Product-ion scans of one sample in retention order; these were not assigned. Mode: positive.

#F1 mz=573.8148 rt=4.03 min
118.088/364|167.118/364|171.149/5927|172.151/487|195.114/398|199.109/1134|199.144/3647|200.146/328|227.102/1933|228.105/318|229.117/426|229.153/406|230.113/1741|245.120/535|302.145/373|342.184/367|344.181/3615|345.186/584|366.168/335|425.207/627|426.218/1368|426.717/671|455.261/707|472.288/464|474.744/9999|475.246/5180|475.746/1794|476.247/547

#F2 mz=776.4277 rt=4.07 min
86.094/543|148.064/491|199.112/330|213.121/431|215.138/1227|229.157/326|230.113/347|245.114/9999|246.116/1083|247.121/308|272.169/358|296.195/568|300.160/319|327.223/330|331.156/1009|332.164/361|338.138/382|373.166/456|464.716/330|486.258/406|583.323/1819|598.359/375|624.378/319|626.351/718|707.402/995|708.414/519|725.416/3039|726.420/848|727.421/392

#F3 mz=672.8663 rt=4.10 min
101.068/693|116.070/815|155.081/594|197.137/472|199.104/879|212.107/705|213.124/978|229.118/512|229.154/2196|230.111/2021|231.122/449|231.166/442|245.112/9999|246.120/1286|296.198/734|298.179/1200|299.129/495|326.211/530|344.176/769|369.247/536|395.279/547|397.245/2097|464.729/641|468.313/868|473.277/3901|474.276/1013|478.302/990|490.305/449|496.314/1584|497.314/478|518.316/1008|583.311/617|584.104/507|584.330/734|654.370/501|672.857/1322

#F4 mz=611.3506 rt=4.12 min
197.123/632|199.144/325|242.149/514|245.113/9999|246.116/1531|296.197/748|342.180/506|344.180/782|355.165/629|356.151/361|455.264/722|583.328/1079|584.323/422

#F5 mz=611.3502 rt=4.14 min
86.093/404|110.077/368|116.069/667|127.087/318|133.059/386|147.075/336|148.059/731|169.136/812|171.151/445|185.168/508|195.118/381|197.131/1307|201.119/1108|224.117/440|227.103/935|229.156/595|231.116/327|242.148/622|244.121/341|245.113/9999|246.117/1108|288.139/395|288.682/349|296.203/1661|342.183/590|356.145/658|383.246/404|395.266/1416|427.279/322|455.267/958|462.301/322|486.165/518|492.320/368|553.757/345|583.324/1706|584.321/513

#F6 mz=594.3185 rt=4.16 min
130.050/687|148.057/774|155.078/814|157.099/940|171.152/632|187.111/766|212.106/632|213.165/537|224.136/608|229.150/671|230.115/892|230.162/655|244.131/2109|245.112/9999|246.120/2148|247.133/655|255.171/529|279.169/845|297.170/600|313.166/711|314.191/632|325.173/679|339.206/663|342.177/1193|343.182/750|344.185/806|421.718/529|427.271/837|455.263/1666|456.265/782|459.193/561|472.280/995|508.683/616|583.330/1832|584.338/750|585.341/798

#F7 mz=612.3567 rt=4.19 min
118.087/790|171.149/3564|197.130/1072|199.107/1266|199.145/9999|200.148/718|227.100/3918|229.114/940|229.152/805|230.114/829|244.127/597|245.114/8505|246.119/723|247.126/800|253.191/873|259.157/1546|287.149/1678|296.193/1149|298.209/1164|299.214/558|326.172/805|326.211/684|342.177/1052|344.180/7983|345.186/2541|395.268/766|427.261/665|455.259/1372|458.268/558|472.250/621|472.300/533|492.314/553|554.337/863|583.328/4084|584.333/1649|585.327/630

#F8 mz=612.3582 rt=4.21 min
118.087/477|169.131/440|171.149/3344|172.148/572|199.106/2441|199.144/9589|200.111/408|200.144/702|227.103/5507|228.105/569|229.116/1200|245.115/2063|246.123/448|247.129/1186|253.190/490|259.154/561|287.152/469|296.199/789|298.211/2629|299.215/702|326.177/789|338.125/397|342.182/1327|344.181/9999|345.182/1931|355.163/421|367.269/421|395.262/381|441.253/410|455.263/882|472.282/392|486.274/490|555.332/469|558.020/440|583.323/3806|584.325/736

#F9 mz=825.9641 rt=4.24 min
132.122/369|186.086/387|197.128/383|227.104/2304|228.120/303|230.113/1010|244.130/1549|245.114/347|247.134/529|314.224/352|331.162/854|344.180/9999|345.186/2207|365.253/338|395.263/1001|428.141/325|430.237/463|455.260/320|472.253/405|496.320/387|497.313/320|527.292/574|583.323/2109|624.368/458|626.352/1263|627.362/676|683.384/418|697.417/312|698.407/369|707.407/1037|708.405/485|709.397/596|725.419/7983|726.425/2866|727.423/476|727.466/343

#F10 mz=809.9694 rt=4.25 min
229.150/400|230.119/464|244.129/755|245.111/1032|263.136/426|295.169/381|360.191/9999|361.197/1194|459.275/432|460.259/522|553.325/394|575.294/510|644.002/374|656.292/419|754.463/406|797.298/458|807.362/368|808.358/381

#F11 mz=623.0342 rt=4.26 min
289.943/690|329.957/380|331.954/809|351.962/687|353.956/406|393.970/2244|395.968/446|413.977/1390|415.971/1559|455.989/1642|457.984/586|475.994/2067|477.989/3846|478.985/523|540.006/9147|541.012/1213|558.017/3096|559.022/462|623.032/9999

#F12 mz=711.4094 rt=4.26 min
86.097/700|101.070/454|199.108/1020|227.104/2379|229.108/357|229.155/498|242.148/518|245.111/409|247.134/448|298.176/577|344.181/9999|345.184/1354|397.245/450|398.246/357|472.242/486|496.314/1938|497.313/457|583.326/1893|584.327/448|585.326/384

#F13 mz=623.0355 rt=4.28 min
289.943/483|290.927/449|291.936/367|331.954/786|333.947/350|351.958/762|393.971/1810|395.969/637|413.977/1141|415.972/1477|455.988/1814|457.983/626|475.994/1877|477.988/4072|478.986/624|540.007/9999|541.011/1057|558.017/2922|559.017/482|623.033/9069

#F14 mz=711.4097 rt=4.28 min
199.108/746|227.103/2198|228.106/404|229.125/466|229.158/569|230.126/351|242.149/396|244.128/458|245.115/396|247.125/639|326.204/651|342.183/408|344.180/9999|345.188/1905|375.171/317|395.268/305|428.211/470|455.273/594|456.278/326|468.320/639|472.229/326|473.242/313|486.278/503|494.309/305|496.309/2193|555.336/313|583.322/1410|584.322/895

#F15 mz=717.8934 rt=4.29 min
101.069/396|169.133/317|197.132/796|242.151/478|244.135/474|245.114/9999|246.118/764|292.132/333|310.135/459|342.179/459|344.186/721|345.184/494|373.172/459|381.211/749|382.224/470|397.248/333|409.206/2531|410.217/478|455.264/321|472.292/486|475.176/314|480.283/843|481.289/541|496.314/325|508.275/4440|509.280/1505|583.328/3008|584.333/702|607.354/1819|608.347/631|615.121/325|682.378/580

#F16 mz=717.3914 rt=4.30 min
169.135/517|245.113/9999|246.117/1366|342.180/348|381.215/1069|409.208/2190|410.210/538|455.263/455|480.278/358|508.276/4777|509.282/1067|583.324/3257|584.331/948|607.346/1931|608.346/889|682.391/406

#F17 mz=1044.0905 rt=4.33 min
245.113/9999|246.119/1363|247.118/448|373.176/1062|374.183/508|536.325/342|583.324/1263|584.329/377|606.274/302|827.427/4489|828.436/2481|829.437/1057|926.504/649

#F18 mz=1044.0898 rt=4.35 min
148.061/308|245.114/9999|246.113/745|247.111/483|373.171/1429|535.330/324|583.326/738|584.319/724|827.438/3349|828.422/1247|829.435/374

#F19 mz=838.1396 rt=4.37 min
226.123/353|229.157/337|245.113/9999|246.114/1056|373.169/417|453.248/497|455.268/515|456.275/379|583.323/1352|584.340/361|644.013/386|653.366/1317|654.371/515|827.428/1080

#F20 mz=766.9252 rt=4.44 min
133.104/371|169.130/767|199.120/596|208.107/371|227.103/1460|244.129/724|245.117/395|247.125/407|292.128/395|298.161/371|310.130/541|332.147/450|342.189/651|344.181/9999|345.185/1636|346.184/554|367.278/420|381.217/1490|394.153/523|409.209/2676|410.205/511|455.266/614|456.251/371|472.289/748|480.280/961|486.261/554|508.277/7255|509.281/1843|579.355/882|583.325/4453|584.327/894|585.340/730|607.343/3498|608.345/2300|683.386/383|741.866/450

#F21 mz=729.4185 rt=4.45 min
102.053/666|155.117/615|171.118/563|199.107/987|200.018/571|200.140/2986|227.104/2268|228.105/788|228.133/1827|229.138/762|245.114/1108|247.126/1316|326.175/848|342.184/1618|344.180/9999|345.179/1047|368.205/701|390.172/493|391.716/658|437.173/580|454.227/615|455.269/736|464.258/597|467.150/606|467.292/840|472.286/892|482.256/528|523.306/563|537.302/909|554.334/537|582.328/745|583.326/3559|584.323/1221|632.931/658|682.388/563|708.032/511

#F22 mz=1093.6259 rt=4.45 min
207.109/585|245.109/522|247.132/498|344.180/9999|345.190/743|367.164/506|426.277/530|472.231/632|473.243/933|583.317/886|884.020/451|926.501/2925|927.504/2419|928.522/1091|970.176/490|1009.470/704|1052.725/522|1061.575/482|1093.615/1692

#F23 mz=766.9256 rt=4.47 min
169.134/597|227.102/2192|245.128/327|296.198/425|310.138/415|326.168/488|342.179/670|343.185/349|344.182/8632|345.184/2092|381.218/991|395.262/352|409.210/3693|410.211/1544|411.211/321|455.267/717|472.248/601|480.287/1566|481.287/466|508.276/9999|509.278/3012|510.280/850|579.359/443|583.327/4155|584.327/1359|607.342/6293|608.354/1803|682.394/796

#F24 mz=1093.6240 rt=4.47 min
227.091/612|326.166/549|344.183/9999|345.190/1717|472.239/1205|473.255/576|535.310/521|585.332/971|827.429/558|865.517/549|926.501/2939|927.505/1385|928.502/764|1025.566/612

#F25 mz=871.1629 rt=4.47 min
229.156/1515|230.112/573|326.174/903|344.182/9999|345.188/1680|399.240/463|428.219/455|454.277/510|455.267/675|472.238/769|486.276/502|491.226/487|583.315/2229|584.326/1272|624.388/502|625.363/471|635.341/667|653.367/3759|654.374/1272|725.413/604|750.395/487

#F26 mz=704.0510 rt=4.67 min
116.069/322|197.123/325|215.135/458|226.113/303|227.102/325|229.155/1072|230.110/625|244.127/477|245.115/599|326.209/726|341.191/325|344.178/652|455.263/303|602.029/303|622.038/773|643.943/301|644.013/9999|645.015/1756

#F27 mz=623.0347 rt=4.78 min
125.992/364|269.938/409|289.945/467|290.929/555|291.940/468|329.957/373|331.953/903|333.952/457|351.960/1055|353.956/551|373.963/497|393.969/2553|395.966/476|413.976/1366|415.973/1408|455.986/1774|457.982/600|475.992/2223|477.989/4593|478.990/721|540.006/9999|541.010/1160|558.016/3418|623.031/9243

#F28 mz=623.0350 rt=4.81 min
204.976/329|287.948/412|289.942/519|291.939/347|292.920/322|331.955/942|351.960/736|353.954/382|393.971/2416|411.983/382|413.975/1366|415.974/1081|455.987/1833|457.982/489|475.993/2268|477.989/3751|478.988/501|540.006/9999|541.007/1031|558.016/2732|623.032/9227

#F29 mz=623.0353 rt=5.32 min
287.947/432|289.943/514|290.925/523|291.939/362|331.954/1226|333.955/370|351.964/440|353.958/413|393.971/1545|413.979/905|415.974/1335|455.991/2136|457.983/642|475.993/1965|477.989/3988|478.988/519|494.002/374|540.006/9450|541.009/1009|558.017/2787|559.018/454|623.032/9999

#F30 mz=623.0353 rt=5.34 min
204.973/384|248.980/368|269.939/458|289.942/744|291.941/381|309.955/346|331.954/1223|333.944/409|349.965/358|351.958/870|352.948/489|353.954/411|373.961/479|391.973/429|393.970/2010|395.964/411|413.974/1481|414.983/382|415.971/1642|455.988/2086|457.984/630|475.992/2448|477.991/3740|478.987/480|540.006/9999|541.008/1233|558.018/3041|559.023/357|623.032/9366

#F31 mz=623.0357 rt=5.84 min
289.944/624|290.929/380|291.942/390|331.952/1063|351.960/761|353.957/544|393.970/1918|413.978/1154|415.975/1299|455.990/1472|457.984/828|475.993/2093|477.989/3428|478.987/486|540.006/9999|541.012/1128|558.019/3626|623.032/8772

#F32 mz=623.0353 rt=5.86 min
204.972/364|245.937/364|289.948/394|329.957/455|331.955/907|351.960/728|353.955/676|373.966/473|393.969/1644|413.977/1282|415.975/1487|455.989/1654|457.982/622|475.994/1779|477.988/3875|540.006/9131|541.006/1276|558.017/2814|559.015/443|623.032/9999

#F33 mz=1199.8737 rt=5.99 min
357.278/414|415.281/9999|416.285/2873|417.289/513|433.292/2673|434.295/775|807.575/2361|808.578/1305|809.581/334

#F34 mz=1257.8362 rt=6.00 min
357.282/361|415.284/1418|416.286/1208|433.284/782|434.307/462|473.241/9999|474.247/2812|475.239/2881|476.244/1350|806.570/320|807.583/462|808.561/494|809.570/686|865.533/1926|866.541/1720|867.527/586|868.539/508

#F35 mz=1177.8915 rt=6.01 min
357.278/9999|358.281/2788|359.287/465|375.289/3945|376.293/665|393.299/577|785.593/995|786.597/512

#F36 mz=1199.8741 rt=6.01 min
357.275/412|415.282/9999|416.286/2328|417.286/440|433.293/2739|434.296/690|807.574/1972|808.577/951

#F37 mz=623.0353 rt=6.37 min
269.935/360|287.950/368|289.945/415|291.937/362|329.959/471|331.954/959|333.949/452|351.961/638|353.954/402|393.971/1864|395.966/562|413.977/1438|415.972/1412|455.988/1705|457.983/539|475.995/2113|477.990/3840|478.989/551|540.007/9907|541.006/894|558.017/3091|559.016/461|623.032/9999

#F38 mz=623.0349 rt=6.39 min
125.991/386|289.947/457|290.927/562|309.953/374|329.957/424|331.955/1126|351.959/884|353.956/579|373.963/513|393.967/2113|395.960/550|413.976/1305|415.972/1073|455.989/1814|457.978/484|475.995/1715|477.990/4184|478.989/559|540.007/9999|541.008/978|558.017/2863|623.032/9767

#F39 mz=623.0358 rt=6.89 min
204.974/397|269.935/473|287.946/415|289.944/756|290.927/479|291.936/495|331.954/1068|333.947/437|351.961/978|352.946/431|353.953/452|373.964/390|391.975/388|393.970/2135|395.965/582|413.976/1401|415.972/1685|455.987/2158|456.991/370|457.980/472|475.994/2666|477.990/3962|478.983/575|540.005/9999|541.007/1565|558.016/3152|623.031/9846

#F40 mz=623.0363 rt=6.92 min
125.991/479|269.936/641|289.943/722|291.940/352|331.955/1285|351.958/708|352.942/422|353.954/652|373.966/379|393.971/1588|395.971/408|413.976/1237|415.974/1240|416.960/402|455.988/1038|457.986/412|475.992/1783|477.989/3663|540.006/8361|541.010/1249|558.016/2593|623.031/9999

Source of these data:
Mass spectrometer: maXis
Sample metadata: time: 1 h; treatment: Chenodeoxycholic acid; setting: bioreactor
Project: Bile Acid Bioreactor Samples
Tags: Bile Acids
